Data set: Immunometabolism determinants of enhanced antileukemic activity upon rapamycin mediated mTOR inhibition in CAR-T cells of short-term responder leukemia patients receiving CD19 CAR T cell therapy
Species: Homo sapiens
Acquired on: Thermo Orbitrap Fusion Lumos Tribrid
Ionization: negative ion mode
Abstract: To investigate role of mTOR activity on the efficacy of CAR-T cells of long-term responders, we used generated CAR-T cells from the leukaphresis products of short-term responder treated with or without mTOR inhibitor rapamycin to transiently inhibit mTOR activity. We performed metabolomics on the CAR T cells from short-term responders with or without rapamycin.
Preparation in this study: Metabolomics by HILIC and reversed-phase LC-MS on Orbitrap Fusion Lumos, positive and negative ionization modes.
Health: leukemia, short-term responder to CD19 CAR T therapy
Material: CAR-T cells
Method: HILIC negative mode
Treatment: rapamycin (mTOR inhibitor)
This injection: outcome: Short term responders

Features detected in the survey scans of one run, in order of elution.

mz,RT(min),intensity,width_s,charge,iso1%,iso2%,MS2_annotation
134.8947,0.06,2.1e6,5,-,-,-,
237.0915,0.06,1.4e6,2,1,6,-,
116.9725,0.06,1.3e6,2,-,-,-,
119.9470,0.06,1.2e6,3,-,-,-,
136.8917,0.06,6.9e5,5,-,-,-,
417.3223,0.06,6.3e5,2,1,25,-,
141.0169,0.07,1.5e7,5,1,5,1,
283.2642,0.07,1.3e7,6,1,20,2,
255.2330,0.07,9.6e6,5,1,16,1,
101.0609,0.07,2.4e6,3,1,5,-,C5H9O2-
87.0452,0.07,1.3e6,2,1,5,-,
365.2674,0.07,8.9e5,4,1,22,-,
73.0295,0.07,8.5e5,56,-,-,-,
337.2362,0.07,7.4e5,3,1,23,-,
121.0444,0.07,7.2e5,10,-,-,-,
227.2017,0.07,6.3e5,3,1,13,-,
223.0201,0.07,6.0e5,3,-,-,-,
158.9391,0.08,7.9e6,3,-,-,-,
146.9660,0.08,2.8e6,6,-,-,-,
114.9341,0.08,9.3e5,54,-,-,-,
143.9914,0.08,6.8e5,7,-,-,-,
201.9061,0.08,5.9e5,10,-,-,-,
115.0037,0.08,5.4e5,14,1,13,-,
112.9857,0.09,7.8e6,3,-,-,-,C2F3O2-
116.9285,0.11,1.8e7,37,1,0,3,
117.9287,0.11,2.1e6,6,-,-,-,
99.9258,0.11,6.1e5,58,-,-,-,
96.9696,0.12,3.0e6,13,-,-,-,
234.9759,0.12,6.5e5,14,1,7,39,
155.0018,0.13,1.7e6,6,-,-,-,
217.0030,0.13,1.4e6,10,1,6,-,
78.9591,0.13,1.3e6,13,-,-,-,
158.9391,0.17,7.9e6,6,-,-,-,
155.0018,0.18,1.7e6,3,-,-,-,
141.0171,0.20,4.3e6,2,-,-,-,
75.0087,0.22,6.0e5,56,-,-,-,
134.8947,0.26,6.3e5,23,-,-,-,
112.9857,0.27,1.1e7,12,-,-,-,C2F3O2-
155.0018,0.27,1.9e6,13,-,-,-,
119.0349,0.28,9.6e5,38,-,-,-,
121.0295,0.31,5.8e5,54,-,-,-,
112.9858,0.36,1.1e7,4,-,-,-,
141.0171,0.42,3.1e6,6,-,-,-,
155.0018,0.43,2.0e6,12,1,3,2,
112.9857,0.49,1.2e7,9,-,-,-,C2F3O2-
158.9391,0.52,8.5e6,8,-,-,-,
158.9391,0.57,9.3e6,4,-,-,-,
117.9287,0.58,1.4e6,18,-,-,-,
112.9857,0.61,1.2e7,9,-,-,-,C2F3O2-
158.9391,0.62,9.9e6,5,-,-,-,
159.9392,0.62,1.2e6,38,-,-,-,
94.9807,0.66,4.7e5,40,-,-,-,
119.0170,0.72,1.2e6,55,-,-,-,
298.9430,0.77,1.6e6,3,1,4,5,
134.8947,0.78,5.4e5,12,-,-,-,
155.0018,0.80,2.0e6,6,-,-,-,
117.9287,0.80,1.4e6,7,-,-,-,
85.0044,0.85,1.3e6,22,-,-,-,C2HN2O2-
102.0098,0.85,8.8e5,26,1,5,-,
158.9391,0.86,1.1e7,12,-,-,-,
94.9807,0.88,4.8e5,22,-,-,-,
158.9391,0.92,1.1e7,7,-,-,-,
155.0018,0.92,1.9e6,11,-,-,-,
134.0473,0.93,1.1e6,14,1,5,-,Adenine; C5H5N5 [M-H]-
473.2826,0.94,3.6e6,3,1,30,5,C28H42O4P-
265.1478,0.95,5.3e6,3,1,13,5,
465.3044,0.96,1.5e6,4,1,27,-,
683.5839,0.97,7.5e5,4,1,47,12,
165.0409,0.99,1.4e7,7,1,4,7,
149.0096,0.99,3.5e6,6,1,3,7,
166.0404,0.99,1.5e6,7,1,7,4,
315.0755,0.99,1.2e6,7,1,17,-,
74.9908,0.99,9.6e5,8,-,-,-,
91.0221,1.00,3.2e6,4,1,3,4,
93.0014,1.00,1.2e6,8,-,-,-,
119.0170,1.00,1.2e6,4,-,-,-,
73.0295,1.00,8.1e5,2,-,-,-,
695.3118,1.01,3.8e7,4,1,40,9,
678.2973,1.01,1.5e6,4,1,41,7,
119.0350,1.01,1.2e6,25,-,-,-,
179.0382,1.01,7.7e5,58,-,-,-,C6H11O4S-
757.6203,1.01,4.8e5,5,1,41,18,
250.1449,1.02,7.7e5,4,1,18,-,
77.2575,1.03,8.3e5,5,-,-,-,
637.1742,1.03,5.0e5,4,1,28,-,
339.1999,1.04,9.3e6,4,1,21,4,
233.1547,1.04,1.2e6,4,1,16,-,
325.1843,1.05,2.2e7,4,1,20,4,
313.0785,1.05,8.7e6,8,1,20,-,
297.0471,1.05,3.1e6,7,1,19,13,
91.0221,1.05,2.8e6,4,-,-,-,
373.0452,1.05,1.7e6,4,1,28,20,
583.1871,1.05,9.6e5,4,1,27,-,
655.4223,1.05,7.5e5,5,1,46,-,
671.4174,1.05,6.5e5,4,1,37,-,
311.1687,1.06,2.9e7,4,1,19,4,C17H27O3S-
671.2683,1.06,1.4e6,4,1,33,32,
741.3545,1.06,1.1e6,4,1,41,13,
706.6358,1.06,1.0e6,4,1,49,-,
708.6505,1.06,9.0e5,3,1,35,-,
